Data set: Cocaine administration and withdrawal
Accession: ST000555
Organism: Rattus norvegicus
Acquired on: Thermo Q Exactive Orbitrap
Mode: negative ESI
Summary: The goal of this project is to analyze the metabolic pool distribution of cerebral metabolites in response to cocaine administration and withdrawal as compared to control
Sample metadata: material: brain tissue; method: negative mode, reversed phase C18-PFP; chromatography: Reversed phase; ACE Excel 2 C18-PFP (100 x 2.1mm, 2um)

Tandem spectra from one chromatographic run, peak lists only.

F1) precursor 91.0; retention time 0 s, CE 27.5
m/z	intensidad
91.0	10000
88.9	389
71.0	638
58.9	580

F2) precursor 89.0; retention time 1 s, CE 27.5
m/z	intensidad
88.9	10000
87.9	484

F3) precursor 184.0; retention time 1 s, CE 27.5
m/z	intensidad
167.0	2517
165.9	1071
165.0	6216
155.1	1200
140.0	1571
139.0	10000
113.0	982
109.0	2588
89.1	5000
69.0	2062

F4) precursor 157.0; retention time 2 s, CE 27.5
m/z	intensidad
157.0	10000
138.9	1035
137.9	163
127.0	236
125.8	68
117.2	131
115.0	79
113.1	690
103.0	200
100.8	159

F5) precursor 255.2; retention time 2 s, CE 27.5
m/z	intensidad
255.1	6353
246.0	2822
237.9	1406
236.9	10000
235.9	2238
234.0	767
211.0	3069
210.0	729
209.1	776
175.0	746

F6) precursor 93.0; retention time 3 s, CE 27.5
m/z	intensidad
93.0	10000

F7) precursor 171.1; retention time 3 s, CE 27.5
m/z	intensidad
171.0	10000
154.2	392
153.1	2349
151.9	1126
143.4	726
135.0	306
127.1	2659
126.2	540
125.0	855
75.1	479

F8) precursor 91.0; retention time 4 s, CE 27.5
m/z	intensidad
91.0	10000
89.0	327
70.9	736
58.9	604

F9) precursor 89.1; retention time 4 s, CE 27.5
m/z	intensidad
89.0	10000
88.0	952

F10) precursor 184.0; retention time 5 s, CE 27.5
m/z	intensidad
165.8	1277
165.0	6152
141.0	1255
140.0	2175
139.1	10000
109.0	1170
97.2	776
93.1	958
88.9	2456
69.0	1246

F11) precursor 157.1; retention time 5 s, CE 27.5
m/z	intensidad
157.1	10000
139.2	752
129.0	73
127.9	76
127.1	67
116.9	152
113.1	760
111.0	99
71.0	75
59.0	117

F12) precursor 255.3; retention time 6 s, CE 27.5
m/z	intensidad
255.2	1115
246.0	587
245.3	435
239.0	963
238.2	776
236.8	10000
224.1	433
223.1	477
210.9	697
209.9	397

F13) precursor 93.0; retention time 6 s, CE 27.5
m/z	intensidad
92.9	10000

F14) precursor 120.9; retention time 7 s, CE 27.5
m/z	intensidad
121.0	10000
77.0	471

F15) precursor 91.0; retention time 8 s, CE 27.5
m/z	intensidad
90.8	10000
89.0	287
70.9	512
59.0	385

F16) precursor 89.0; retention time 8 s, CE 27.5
m/z	intensidad
88.9	10000

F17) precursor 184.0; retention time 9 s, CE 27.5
m/z	intensidad
166.9	3442
166.2	1453
164.9	4114
155.2	1256
141.1	1625
139.8	1388
139.0	10000
123.0	1122
109.0	1508
88.9	4639

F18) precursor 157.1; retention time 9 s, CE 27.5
m/z	intensidad
157.1	10000
139.1	594
138.5	498
129.1	57
128.0	107
114.2	187
113.0	944
111.1	84
59.1	90

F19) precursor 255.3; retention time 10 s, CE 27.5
m/z	intensidad
255.2	3477
240.1	326
237.9	529
236.9	10000
232.9	803
211.2	1304
197.0	343
181.0	598

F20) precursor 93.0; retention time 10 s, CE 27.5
m/z	intensidad
92.9	10000

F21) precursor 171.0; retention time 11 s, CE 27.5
m/z	intensidad
171.1	10000
153.1	1289
151.9	1033
142.6	275
127.1	2047
126.0	512
125.0	461
111.2	483
99.0	174
96.9	427

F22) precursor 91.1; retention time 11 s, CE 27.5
m/z	intensidad
91.0	10000
88.9	180
71.0	825
59.0	406

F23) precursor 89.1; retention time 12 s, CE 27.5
m/z	intensidad
89.0	10000
87.9	936

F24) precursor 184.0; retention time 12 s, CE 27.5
m/z	intensidad
168.1	1451
165.0	9302
150.8	1071
141.1	2327
140.0	1362
139.0	10000
122.1	1243
111.0	2273
88.9	5347
69.1	1627

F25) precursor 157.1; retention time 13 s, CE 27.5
m/z	intensidad
157.1	10000
147.9	87
139.0	697
138.1	206
129.0	83
113.0	580
110.9	181
100.9	59
97.0	57
82.9	130

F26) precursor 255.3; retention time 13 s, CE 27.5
m/z	intensidad
255.3	888
245.9	1082
238.0	1495
237.0	10000
236.1	634
210.9	2642
197.1	521
171.2	649
170.0	416
165.2	410

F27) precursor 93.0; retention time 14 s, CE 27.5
m/z	intensidad
92.9	10000
92.0	125

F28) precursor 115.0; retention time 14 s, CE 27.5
m/z	intensidad
115.0	10000
96.9	209
71.1	339
69.9	95
59.0	204

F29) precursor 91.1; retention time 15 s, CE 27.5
m/z	intensidad
90.9	10000
89.0	362
70.9	764
59.0	327

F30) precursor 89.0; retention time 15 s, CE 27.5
m/z	intensidad
88.9	10000

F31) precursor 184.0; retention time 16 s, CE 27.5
m/z	intensidad
165.0	7124
141.1	1542
140.2	891
139.1	10000
125.0	931
114.1	914
109.0	1084
101.2	1166
97.0	1298
89.0	4170

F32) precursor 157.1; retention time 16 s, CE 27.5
m/z	intensidad
157.0	10000
139.9	200
138.7	598
129.2	141
128.1	56
116.9	204
114.0	179
113.0	683
112.0	103
111.0	115

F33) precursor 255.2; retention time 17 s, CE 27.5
m/z	intensidad
255.1	4250
245.9	698
240.7	452
237.9	634
237.0	10000
235.8	1403
233.0	883
225.1	422
211.3	857
166.1	432

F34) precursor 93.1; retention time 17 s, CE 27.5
m/z	intensidad
92.9	10000

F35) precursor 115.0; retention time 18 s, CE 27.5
m/z	intensidad
115.1	10000
96.9	234
70.7	329

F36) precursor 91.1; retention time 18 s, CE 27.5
m/z	intensidad
90.8	10000
89.1	197
71.0	608
59.0	371

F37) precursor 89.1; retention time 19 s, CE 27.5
m/z	intensidad
89.0	10000
87.9	807

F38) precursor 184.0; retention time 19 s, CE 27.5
m/z	intensidad
166.0	1272
165.0	5264
154.9	2954
151.5	1848
141.1	1877
139.1	10000
109.1	1833
100.5	1442
89.0	6514
68.9	1202

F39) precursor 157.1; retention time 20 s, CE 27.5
m/z	intensidad
157.0	10000
139.1	735
127.1	273
117.4	123
116.5	105
112.9	1004
111.9	153
111.0	326
101.1	95
86.9	103

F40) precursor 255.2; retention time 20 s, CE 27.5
m/z	intensidad
255.3	1958
247.0	800
245.8	2098
240.1	675
237.8	521
236.9	10000
235.8	2014
231.5	503
211.0	1082
209.1	386

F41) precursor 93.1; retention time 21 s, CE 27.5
m/z	intensidad
92.9	10000
92.0	388

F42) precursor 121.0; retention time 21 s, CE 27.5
m/z	intensidad
120.9	10000
93.0	99
77.0	357

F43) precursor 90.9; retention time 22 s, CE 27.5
m/z	intensidad
91.0	10000
88.9	222
71.0	703
59.0	463

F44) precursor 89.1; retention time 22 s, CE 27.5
m/z	intensidad
89.0	10000
87.9	1044

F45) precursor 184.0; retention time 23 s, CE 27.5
m/z	intensidad
166.0	1080
165.1	4802
156.2	2639
155.3	1670
144.8	2231
139.0	10000
137.0	1287
96.9	1510
91.9	2090
89.0	6001

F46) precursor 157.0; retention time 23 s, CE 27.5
m/z	intensidad
157.1	10000
139.0	506
138.0	191
113.0	654
111.1	103
100.9	92
95.0	79
87.1	124
85.0	50

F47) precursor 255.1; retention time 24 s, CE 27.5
m/z	intensidad
255.0	2676
246.0	374
239.1	390
237.9	1282
236.9	10000
236.1	3875
233.4	930
218.8	538
210.7	1847
137.0	376

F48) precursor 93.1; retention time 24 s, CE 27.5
m/z	intensidad
92.9	10000
92.1	421

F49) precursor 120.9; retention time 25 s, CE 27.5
m/z	intensidad
120.9	10000
93.0	58
77.0	305

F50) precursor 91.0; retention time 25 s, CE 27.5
m/z	intensidad
91.0	10000
88.8	267
71.0	647
59.0	359

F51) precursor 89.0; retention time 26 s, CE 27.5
m/z	intensidad
89.0	10000
88.4	2294

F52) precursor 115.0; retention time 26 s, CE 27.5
m/z	intensidad
114.9	10000
97.9	58
96.9	56
70.9	79

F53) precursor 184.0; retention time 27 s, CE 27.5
m/z	intensidad
167.1	1687
165.0	6665
163.9	857
153.3	569
141.0	4268
139.2	10000
137.1	1094
121.1	665
109.1	1316
89.1	1980

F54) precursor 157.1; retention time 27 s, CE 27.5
m/z	intensidad
157.1	10000
139.1	210
129.2	166
116.0	56
114.1	55
113.0	663
111.8	98
111.2	206
100.9	145
71.0	73

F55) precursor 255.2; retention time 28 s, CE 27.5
m/z	intensidad
255.3	4954
245.9	732
238.0	1017
237.0	10000
236.2	4548
224.3	849
213.3	677
211.5	609
195.3	483
192.1	451

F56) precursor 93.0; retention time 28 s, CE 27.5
m/z	intensidad
92.9	10000

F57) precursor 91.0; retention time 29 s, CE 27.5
m/z	intensidad
90.9	10000
89.0	381
71.0	572
59.1	396

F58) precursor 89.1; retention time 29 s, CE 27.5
m/z	intensidad
89.0	10000
87.9	740

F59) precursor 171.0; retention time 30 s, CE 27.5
m/z	intensidad
171.1	10000
154.1	345
153.0	994
142.9	325
140.1	408
127.1	2676
126.0	394
125.1	322
115.1	361
109.1	280

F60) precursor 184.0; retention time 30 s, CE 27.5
m/z	intensidad
167.3	1197
166.2	1249
164.9	7808
155.0	1780
141.1	1589
140.0	3284
139.1	10000
132.8	1643
97.1	1953
89.0	5669

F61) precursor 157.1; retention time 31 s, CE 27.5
m/z	intensidad
157.0	10000
139.0	625
112.9	355
111.0	139
96.8	141

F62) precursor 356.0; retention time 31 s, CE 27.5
m/z	intensidad
338.1	10000
337.0	458
294.0	463
214.9	1182
171.0	801

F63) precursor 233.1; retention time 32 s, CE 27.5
m/z	intensidad
215.1	527
171.1	2050
144.9	10000

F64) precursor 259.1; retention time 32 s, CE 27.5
m/z	intensidad
241.0	10000

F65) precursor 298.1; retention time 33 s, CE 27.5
m/z	intensidad
279.9	10000
236.0	1978
156.9	2793

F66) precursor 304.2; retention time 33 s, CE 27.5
m/z	intensidad
286.0	10000
285.0	1740
242.1	886
156.9	4509
146.0	1499
113.0	595

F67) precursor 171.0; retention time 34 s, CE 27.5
m/z	intensidad
171.1	352
126.9	10000
79.0	2426

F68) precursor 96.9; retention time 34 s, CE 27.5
m/z	intensidad
96.9	10000
78.9	168

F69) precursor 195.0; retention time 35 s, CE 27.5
m/z	intensidad
177.0	10000
97.0	479

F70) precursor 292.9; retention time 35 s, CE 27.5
m/z	intensidad
194.9	10000

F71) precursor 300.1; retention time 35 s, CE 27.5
m/z	intensidad
282.1	8481
264.0	1470
201.0	569
199.0	10000
184.0	1366
181.0	346
166.0	362
96.8	5933

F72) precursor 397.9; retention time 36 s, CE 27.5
m/z	intensidad
300.2	10000

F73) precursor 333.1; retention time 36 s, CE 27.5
m/z	intensidad
240.9	5718
153.0	10000

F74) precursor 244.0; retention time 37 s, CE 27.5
m/z	intensidad
199.7	6738
198.3	679
181.9	8008
180.8	963
168.1	463
145.9	2681
96.9	10000

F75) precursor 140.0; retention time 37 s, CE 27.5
m/z	intensidad
140.0	5850
78.9	10000

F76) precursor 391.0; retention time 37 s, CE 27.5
m/z	intensidad
195.0	10000

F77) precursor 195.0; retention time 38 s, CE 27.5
m/z	intensidad
177.0	3157
159.0	1486
129.0	10000
99.0	494

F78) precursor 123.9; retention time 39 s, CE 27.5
m/z	intensidad
124.1	10000

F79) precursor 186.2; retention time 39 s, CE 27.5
m/z	intensidad
168.0	6436
167.0	10000
166.1	3848
148.1	5205
147.1	4556
146.0	1484
140.9	2617
124.0	6006
116.0	1531
91.9	2795

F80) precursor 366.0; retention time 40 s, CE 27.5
m/z	intensidad
348.1	422
320.8	618
310.9	641
306.0	461
281.1	764
276.0	910
186.1	1581
185.0	2971
184.1	452
179.0	10000

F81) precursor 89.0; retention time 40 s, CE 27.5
m/z	intensidad
89.0	10000
70.9	1005
59.0	555

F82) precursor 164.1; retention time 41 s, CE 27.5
m/z	intensidad
163.9	2325
100.0	10000
63.0	6685

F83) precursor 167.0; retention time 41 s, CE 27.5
m/z	intensidad
166.9	10000
124.0	3228

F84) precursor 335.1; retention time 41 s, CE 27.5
m/z	intensidad
167.0	10000

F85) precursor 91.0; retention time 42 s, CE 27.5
m/z	intensidad
91.2	10000
89.0	278
71.1	236
59.0	169

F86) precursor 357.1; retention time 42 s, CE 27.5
m/z	intensidad
168.0	442
167.0	10000

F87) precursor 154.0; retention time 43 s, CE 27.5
m/z	intensidad
154.0	10000
137.0	1168
136.0	1213
118.0	66
110.1	83
108.9	104
93.1	91

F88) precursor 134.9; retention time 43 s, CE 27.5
m/z	intensidad
135.0	836
91.1	10000

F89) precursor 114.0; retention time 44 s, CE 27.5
m/z	intensidad
114.1	10000

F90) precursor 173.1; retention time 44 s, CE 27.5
m/z	intensidad
156.0	1559
131.0	10000

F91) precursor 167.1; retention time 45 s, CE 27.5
m/z	intensidad
166.9	10000
124.9	212
124.0	4055
107.0	987
102.1	253

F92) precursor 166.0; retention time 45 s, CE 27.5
m/z	intensidad
165.9	10000
149.0	73
147.1	64
124.0	1733
120.9	54
107.0	741
102.0	162
81.0	84

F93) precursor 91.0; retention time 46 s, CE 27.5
m/z	intensidad
91.1	10000
88.9	182
70.9	283
58.9	224

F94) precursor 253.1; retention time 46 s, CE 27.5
m/z	intensidad
179.0	10000
160.9	4529
150.9	1110
142.9	3589
131.0	1274
119.0	3389
112.9	2600
101.0	3872
90.9	1031
89.0	2311

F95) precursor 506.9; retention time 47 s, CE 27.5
m/z	intensidad
253.2	10000

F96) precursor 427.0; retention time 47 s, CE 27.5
m/z	intensidad
173.2	10000
131.0	429

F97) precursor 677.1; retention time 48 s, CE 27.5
m/z	intensidad
503.1	10000
484.9	668
424.9	1963
340.9	4915
323.1	520
280.8	477
221.1	488

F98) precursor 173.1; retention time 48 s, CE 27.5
m/z	intensidad
173.0	2991
155.0	731
131.0	10000
113.0	301

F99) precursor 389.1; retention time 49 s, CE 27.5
m/z	intensidad
372.1	10000
328.0	1625
285.0	3521
164.9	4868

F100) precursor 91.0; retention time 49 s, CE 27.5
m/z	intensidad
91.0	10000
89.0	421
71.0	855
59.0	522
